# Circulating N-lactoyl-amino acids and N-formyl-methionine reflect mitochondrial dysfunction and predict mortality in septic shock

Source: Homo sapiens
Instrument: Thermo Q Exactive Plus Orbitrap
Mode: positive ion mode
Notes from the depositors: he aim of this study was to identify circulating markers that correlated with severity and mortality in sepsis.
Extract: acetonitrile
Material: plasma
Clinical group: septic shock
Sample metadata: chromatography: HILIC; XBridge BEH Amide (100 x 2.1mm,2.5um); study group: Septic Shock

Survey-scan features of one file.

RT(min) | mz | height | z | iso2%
4.82 | 337.176 | 2.3e5 | - | -
4.82 | 391.101 | 2.2e5 | - | -
4.82 | 196.108 | 2.0e5 | - | -
4.82 | 180.088 | 2.0e5 | - | -
4.82 | 269.161 | 1.9e5 | - | -
4.82 | 203.049 | 1.8e5 | - | -
4.82 | 411.049 | 1.8e5 | - | -
4.82 | 435.252 | 1.6e5 | - | -
4.82 | 257.053 | 1.5e5 | - | -
4.82 | 90.091 | 1.4e5 | - | -
4.82 | 203.043 | 8.6e4 | - | -
4.82 | 407.075 | 7.9e4 | - | -
4.82 | 133.097 | 7.7e4 | - | -
4.82 | 286.122 | 7.7e4 | - | -
4.82 | 147.113 | 5.9e4 | - | -
4.82 | 189.019 | 4.4e4 | - | -
4.84 | 180.049 | 9.4e5 | - | -
4.84 | 136.043 | 3.6e5 | - | -
4.84 | 169.058 | 3.1e5 | - | -
4.84 | 129.066 | 2.6e5 | - | -
4.84 | 110.060 | 2.1e5 | - | -
4.84 | 196.023 | 1.9e5 | - | -
4.84 | 175.071 | 8.1e4 | - | -
4.84 | 765.334 | 7.7e4 | - | -
4.84 | 224.095 | 7.5e4 | - | -
4.84 | 212.114 | 5.2e4 | - | -
4.84 | 262.085 | 4.7e4 | - | -
4.84 | 234.067 | 4.3e4 | - | -
4.86 | 244.079 | 8.0e5 | - | -
4.86 | 201.984 | 5.1e5 | - | -
4.86 | 119.083 | 4.6e5 | - | -
4.86 | 475.215 | 4.3e5 | - | -
4.86 | 74.024 | 2.6e5 | - | -
4.86 | 990.867 | 2.5e5 | - | -
4.86 | 162.050 | 2.3e5 | - | -
4.86 | 218.150 | 1.6e5 | - | -
4.86 | 118.072 | 1.6e5 | - | -
4.86 | 73.078 | 1.0e5 | - | -
4.86 | 260.053 | 1.0e5 | - | -
4.86 | 98.035 | 1.0e5 | - | -
4.86 | 163.060 | 7.2e4 | - | -
4.86 | 337.142 | 7.1e4 | - | -
4.86 | 419.218 | 6.8e4 | - | -
4.86 | 96.081 | 6.7e4 | - | -
4.86 | 176.092 | 4.8e4 | - | -
4.88 | 158.067 | 9.8e5 | 1 | -
4.88 | 148.004 | 8.3e5 | - | -
4.88 | 155.081 | 5.9e5 | - | -
4.88 | 243.101 | 4.8e5 | - | -
4.88 | 230.046 | 2.3e5 | - | -
4.88 | 159.113 | 2.2e5 | - | -
4.88 | 968.972 | 1.5e5 | - | -
4.88 | 398.033 | 1.3e5 | - | -
4.88 | 140.070 | 1.1e5 | - | -
4.88 | 441.259 | 1.1e5 | - | -
4.88 | 984.857 | 9.7e4 | - | -
4.88 | 115.061 | 8.0e4 | - | -
4.88 | 172.097 | 7.6e4 | - | -
4.88 | 222.079 | 7.6e4 | - | -
4.88 | 295.151 | 7.3e4 | - | -
4.88 | 315.105 | 6.7e4 | - | -
4.88 | 89.071 | 5.6e4 | - | -
4.88 | 104.439 | 5.6e4 | - | -
4.88 | 641.318 | 5.1e4 | - | -
4.88 | 146.092 | 4.8e4 | - | -
4.88 | 879.938 | 4.2e4 | - | -
4.90 | 946.901 | 9.4e5 | 1 | -
4.90 | 262.165 | 8.3e5 | - | -
4.90 | 212.103 | 7.2e5 | - | -
4.90 | 167.048 | 2.7e5 | - | -
4.90 | 208.064 | 2.6e5 | - | -
4.90 | 158.081 | 2.3e5 | - | -
4.90 | 978.948 | 2.3e5 | 1 | -
4.90 | 228.098 | 2.3e5 | - | -
4.90 | 108.011 | 2.0e5 | - | -
4.90 | 70.541 | 2.0e5 | - | -
4.90 | 104.082 | 1.9e5 | - | -
4.90 | 104.328 | 1.9e5 | - | -
4.90 | 196.072 | 1.6e5 | - | -
4.90 | 145.065 | 1.4e5 | - | -
4.90 | 127.021 | 1.4e5 | - | -
4.90 | 99.066 | 1.2e5 | - | -
4.90 | 205.086 | 1.2e5 | - | -
4.90 | 137.027 | 1.2e5 | - | -
4.90 | 143.049 | 1.1e5 | - | -
4.90 | 188.128 | 9.5e4 | - | -
4.90 | 260.160 | 9.2e4 | - | -
4.90 | 170.081 | 8.1e4 | - | -
4.90 | 240.123 | 7.5e4 | - | -
4.90 | 120.102 | 7.0e4 | - | -
4.90 | 225.207 | 6.6e4 | - | -
4.90 | 218.092 | 6.1e4 | - | -
4.90 | 159.009 | 5.6e4 | - | -
4.90 | 360.129 | 4.9e4 | - | -
4.92 | 968.884 | 8.9e5 | 1 | 9
4.92 | 280.154 | 5.4e5 | - | -
4.92 | 145.133 | 4.9e5 | - | -
4.92 | 85.028 | 4.6e5 | - | -
4.92 | 304.152 | 3.7e5 | 1 | -
4.92 | 199.001 | 2.8e5 | - | -
